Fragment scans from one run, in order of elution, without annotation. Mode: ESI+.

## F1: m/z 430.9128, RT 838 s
strong (>30%): 158.962 226.952
medium (5-30%): 141.096 160.870 206.988 259.061 295.089 362.932 416.227 429.268

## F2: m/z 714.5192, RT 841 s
strong (>30%): 714.523
medium (5-30%): 124.073 150.128 284.261 325.895 342.868 514.348 647.545 656.119 712.746

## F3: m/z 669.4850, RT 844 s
strong (>30%): 669.487
medium (5-30%): 150.129 200.951 283.257 311.295 511.375 517.462 667.449 667.606 667.797

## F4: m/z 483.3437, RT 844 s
strong (>30%): 483.345
medium (5-30%): 158.962 189.011 226.261 282.957 344.200 434.206 441.289 480.554 481.548

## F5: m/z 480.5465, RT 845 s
strong (>30%): 480.549
medium (5-30%): 129.984 158.960 189.014 216.921 243.929 260.949 363.148 437.497 478.243

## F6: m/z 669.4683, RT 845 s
strong (>30%): 669.468
medium (5-30%): 150.129 226.949 311.292 498.904 533.914 620.757 667.454 667.550 667.793

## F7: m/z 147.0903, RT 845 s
strong (>30%): 135.104
medium (5-30%): 103.954 105.953 107.071 120.080 121.965 123.963 131.960 133.960 134.097

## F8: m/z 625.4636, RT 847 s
strong (>30%): 622.034 625.463
medium (5-30%): 107.973 158.963 217.106 226.951 340.355 493.561 540.010 623.638

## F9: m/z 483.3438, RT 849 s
strong (>30%): 483.345
medium (5-30%): 480.503 480.549 481.553
weak (<5%): 228.262 242.272 286.918 333.019 343.182 450.260

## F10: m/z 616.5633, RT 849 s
strong (>30%): 173.079 616.560
medium (5-30%): 174.081 216.929 226.878 410.852 461.016 483.358 613.512 614.579

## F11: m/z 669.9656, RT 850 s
strong (>30%): 136.110 226.952 311.294 512.385 667.690 667.786 668.124 669.967
medium (5-30%): 667.450 668.453

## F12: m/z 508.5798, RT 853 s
strong (>30%): 508.579
medium (5-30%): 256.262 469.329
weak (<5%): 226.215 255.298 256.301 270.309 284.295 306.169 506.534

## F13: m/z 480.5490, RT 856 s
strong (>30%): 480.548
medium (5-30%): 190.038 217.110 228.265 243.010 285.036 297.910 315.096 410.340 443.360

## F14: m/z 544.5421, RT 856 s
strong (>30%): 544.540
medium (5-30%): 135.004 150.128 270.976 406.957 409.369 504.980 541.407 542.471 542.514

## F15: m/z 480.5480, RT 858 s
strong (>30%): 480.549
medium (5-30%): 141.073 158.969 184.888 256.302 267.115 413.260 415.115 460.499 477.480

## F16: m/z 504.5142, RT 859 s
strong (>30%): 135.008 504.514
medium (5-30%): 216.936 217.105 268.262 284.328 362.901 392.315 488.308 502.530

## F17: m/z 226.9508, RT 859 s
strong (>30%): 97.104 111.114 126.976 157.080 158.962 167.142 170.155 184.104 185.099 211.114

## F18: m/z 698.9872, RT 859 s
strong (>30%): 150.127 226.950 566.892 698.984
medium (5-30%): 135.010 173.081 197.191 430.906 493.392 696.697

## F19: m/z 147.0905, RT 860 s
strong (>30%): 134.096 135.104
medium (5-30%): 103.955 120.080 121.965 123.964 131.961 133.960
weak (<5%): 106.070 136.103

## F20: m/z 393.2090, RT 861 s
strong (>30%): 393.210
medium (5-30%): 129.992 150.127 190.972 226.950 256.964 327.009 348.157 364.373 391.247

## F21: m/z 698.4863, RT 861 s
strong (>30%): 150.126 698.482
medium (5-30%): 204.086 226.952 227.174 430.915 456.373 694.598 696.556 696.638

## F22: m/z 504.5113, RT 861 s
strong (>30%): 214.942 215.074 241.108 265.961 397.174 477.505 501.383 502.366 502.484 504.517

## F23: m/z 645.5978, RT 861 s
strong (>30%): 150.122 243.950 244.988 311.928 581.004 603.547 606.448 642.595 643.497 643.595

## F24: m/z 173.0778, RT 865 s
strong (>30%): 173.078
medium (5-30%): 130.970 135.102 144.074 158.098 160.097
weak (<5%): 136.106 148.976 159.095

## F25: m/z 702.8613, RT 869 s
strong (>30%): 158.965 226.950 430.910 431.916 498.897 563.535
medium (5-30%): 150.123 362.923 566.880 700.660

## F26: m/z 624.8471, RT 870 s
strong (>30%): 622.032
medium (5-30%): 150.129 200.951 216.922 226.950 338.342 475.995 540.008 622.628 623.032

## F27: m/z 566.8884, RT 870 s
strong (>30%): 158.961 226.950 294.937 362.922 430.915
medium (5-30%): 268.293 287.234 295.938 525.438 563.527

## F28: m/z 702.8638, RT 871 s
strong (>30%): 150.126 158.962 226.949 430.911
medium (5-30%): 184.071 362.925 498.901 564.548 566.891 700.680

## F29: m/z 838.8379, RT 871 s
strong (>30%): 150.126 158.963 226.951 430.916 566.886
medium (5-30%): 362.922 498.899 702.860 835.662 836.657

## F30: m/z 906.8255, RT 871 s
strong (>30%): 226.949
medium (5-30%): 146.976 150.131 151.126 158.963 200.955 294.935 362.925 566.877 702.867

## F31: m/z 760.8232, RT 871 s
strong (>30%): 150.124 158.964 226.951 430.911
medium (5-30%): 176.938 359.908 420.878 515.391 682.797 757.638

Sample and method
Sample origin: Streptococcus infantis
Acquired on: maXis
Material: biofilm extract
Dataset: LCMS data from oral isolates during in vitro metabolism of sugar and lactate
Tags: oral bacteria
Accession: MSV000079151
